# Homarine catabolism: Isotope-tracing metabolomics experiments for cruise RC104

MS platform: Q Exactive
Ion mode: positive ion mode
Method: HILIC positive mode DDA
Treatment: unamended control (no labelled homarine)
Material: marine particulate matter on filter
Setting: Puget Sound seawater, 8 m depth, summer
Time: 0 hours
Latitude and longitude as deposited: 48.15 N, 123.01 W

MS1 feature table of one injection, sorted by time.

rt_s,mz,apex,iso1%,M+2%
1419,289.9581,1.7e4,-,-
1419,283.9537,1.5e4,-,-
1419,238.9505,1.5e4,-,-
1419,92.5415,1.0e4,-,-
1419,304.9221,8.9e3,-,-
1419,101.0794,6.2e3,-,-
1419,327.9434,6.2e3,-,-
1420,154.9476,3.9e4,-,-
1420,302.9247,2.8e4,-,-
1420,236.0739,2.8e4,-,-
1420,178.9626,2.7e4,-,-
1420,198.0070,2.2e4,-,-
1420,237.9538,2.1e4,-,-
1420,224.9871,1.2e4,-,-
1420,303.9254,1.2e4,-,-
1420,245.9683,1.1e4,-,-
1420,127.0866,1.0e4,-,-
1420,96.0240,9.6e3,-,-
1420,389.9051,8.2e3,-,-
1420,234.1334,7.2e3,-,-
1420,107.0858,7.2e3,-,-
1420,319.9363,5.9e3,-,-
1422,288.9240,3.6e4,25,23
1422,261.9458,2.1e4,-,-
1422,328.9040,1.3e4,-,-
1422,232.1156,1.2e4,-,-
1422,194.9402,1.1e4,-,-
1422,202.9178,9.0e3,-,-
1422,111.5410,8.9e3,-,-
1423,222.9523,3.3e4,27,23
1423,218.9550,3.0e4,24,-
1423,92.0373,3.0e4,-,-
1423,368.8965,2.4e4,-,-
1423,300.9042,1.6e4,-,-
1423,198.9618,1.5e4,-,-
1423,196.9732,1.5e4,-,-
1423,102.5358,1.4e4,-,-
1423,71.0297,9.9e3,-,-
1423,327.9174,9.6e3,-,-
1424,350.8984,4.3e4,28,35
1424,326.8835,4.0e4,-,-
1424,159.0613,3.3e4,-,-
1424,376.8776,2.0e4,-,-
1424,221.9866,1.3e4,-,-
1424,304.9015,1.1e4,-,-
1424,221.9202,1.1e4,-,-
1424,264.9335,9.1e3,-,-
1424,222.9170,6.8e3,-,-
1426,416.8700,3.6e4,-,-
1426,392.8552,1.9e4,-,-
1426,310.9059,1.7e4,-,-
1426,494.8215,1.6e4,-,-
1426,236.8969,9.7e3,-,-
1427,482.8420,2.4e4,-,-
1427,134.0124,1.1e4,-,-
1429,548.8133,2.4e4,-,-
1429,392.2870,1.3e4,-,-
1429,418.8674,1.2e4,-,-
1429,83.0177,1.2e4,-,-
1429,117.9813,1.2e4,-,-
1430,172.1523,1.4e4,-,-
1430,654.7772,1.2e4,-,-
1430,444.8472,9.7e3,-,-
1431,550.8249,1.9e4,-,-
1431,391.8656,1.6e4,-,-
1431,477.8331,1.4e4,-,-
1431,488.8307,1.3e4,-,-
1433,165.0303,2.2e4,-,-
1433,170.0268,2.1e4,-,-
1433,250.9329,1.5e4,-,-
1433,102.0665,1.2e4,-,-
1433,186.1851,1.0e4,-,-
1434,163.9962,2.5e4,-,-
1434,138.9828,2.4e4,-,-
1434,213.2813,2.0e4,-,-
1434,144.1382,1.4e4,-,-
1434,90.0554,1.4e4,-,-
1434,142.0143,1.3e4,-,-
1435,458.8269,2.2e4,-,-
1435,141.9960,2.2e4,-,-
1435,214.9013,2.0e4,-,-
1435,142.9962,1.9e4,-,-
1435,528.8501,1.8e4,-,-
1435,180.9895,1.8e4,-,-
1435,214.0318,1.3e4,-,-
1437,128.9252,3.2e4,-,-
1437,83.0391,3.0e4,-,-
1437,94.5440,2.1e4,-,-
1437,142.0054,1.6e4,-,-
1437,184.9612,1.2e4,-,-
1438,111.0555,2.3e4,-,-
1438,175.0535,2.0e4,-,-
1438,188.9788,1.8e4,-,-
1439,227.9704,2.8e4,-,-
1439,112.0620,2.6e4,-,-
1439,164.0335,2.1e4,-,-
1440,100.0509,1.6e4,-,-
1441,205.9348,2.8e4,-,-
1442,98.9907,4.2e4,-,-
1442,234.0768,2.7e4,-,-
1442,304.2478,2.3e4,-,-
1442,114.9680,2.1e4,-,-
1442,167.0095,2.0e4,-,-
1442,766.8025,1.5e4,-,-
1443,219.0472,4.0e4,-,-
1443,123.0098,3.2e4,-,-
1443,294.9120,2.5e4,-,-
1443,227.9398,2.1e4,-,-
1443,230.0843,2.0e4,-,-
1443,116.0820,1.8e4,-,-
1443,96.0448,1.5e4,-,-
1445,101.0349,2.6e4,-,-
1446,96.0812,3.6e4,-,-
1446,391.8657,3.1e4,-,-
1446,508.8349,3.1e4,-,-
1446,438.8646,2.7e4,-,-
1446,246.9111,2.4e4,-,-
1448,128.9342,4.1e4,-,-
1448,102.9745,2.0e4,-,-
1448,435.8548,4.2e4,-,-
1448,179.0102,2.5e4,-,-
1449,110.0715,3.7e4,-,-
1449,455.8447,3.5e4,-,-
1449,129.0571,3.4e4,-,-
1449,187.9472,3.3e4,-,-
1449,228.9406,2.6e4,-,-
1450,188.9482,3.6e4,-,-
1450,312.8828,3.3e4,-,-
1450,572.8064,2.9e4,-,-
1451,550.8371,2.7e4,-,-
1451,413.8730,2.6e4,-,-
1451,645.8072,2.5e4,-,-
1451,654.8148,2.3e4,-,-
1452,426.8487,3.6e4,-,-
1452,117.0659,2.9e4,-,-
1453,294.9116,3.2e4,-,-
1453,86.0799,2.6e4,-,-
1453,235.8513,2.6e4,-,-
1453,88.0955,2.6e4,-,-
1455,105.0450,2.7e4,-,-
1456,592.8158,4.1e4,-,-
1456,123.6797,3.7e4,-,-
1457,186.9564,3.7e4,-,-
1457,266.9287,3.6e4,-,-
1457,477.8397,3.4e4,-,-
1457,114.0664,2.9e4,-,-
1457,656.8012,2.9e4,-,-
1457,107.0705,2.5e4,-,-
1459,564.8295,3.5e4,-,-
1459,742.7425,3.2e4,-,-
1461,123.6566,3.2e4,-,-
1463,372.8928,4.2e4,-,-
1463,588.8703,4.1e4,-,-
1465,94.0655,4.1e4,-,-
1465,60.0644,3.7e4,-,-
1466,62.9914,4.3e4,-,-
1466,250.0506,3.9e4,-,-
1467,62.8533,3.7e4,-,-
1468,123.7014,3.6e4,-,-
1473,260.1506,4.0e4,-,-
1474,126.0775,4.0e4,-,-
1475,554.8143,4.2e4,-,-
1479,62.9916,3.8e4,-,-
1482,870.7043,4.0e4,-,-
1482,214.9398,3.4e4,-,-
1488,105.9878,4.0e4,-,-
1488,694.5439,3.6e4,-,-
1492,166.0644,4.1e4,-,-
1492,180.9395,3.4e4,-,-
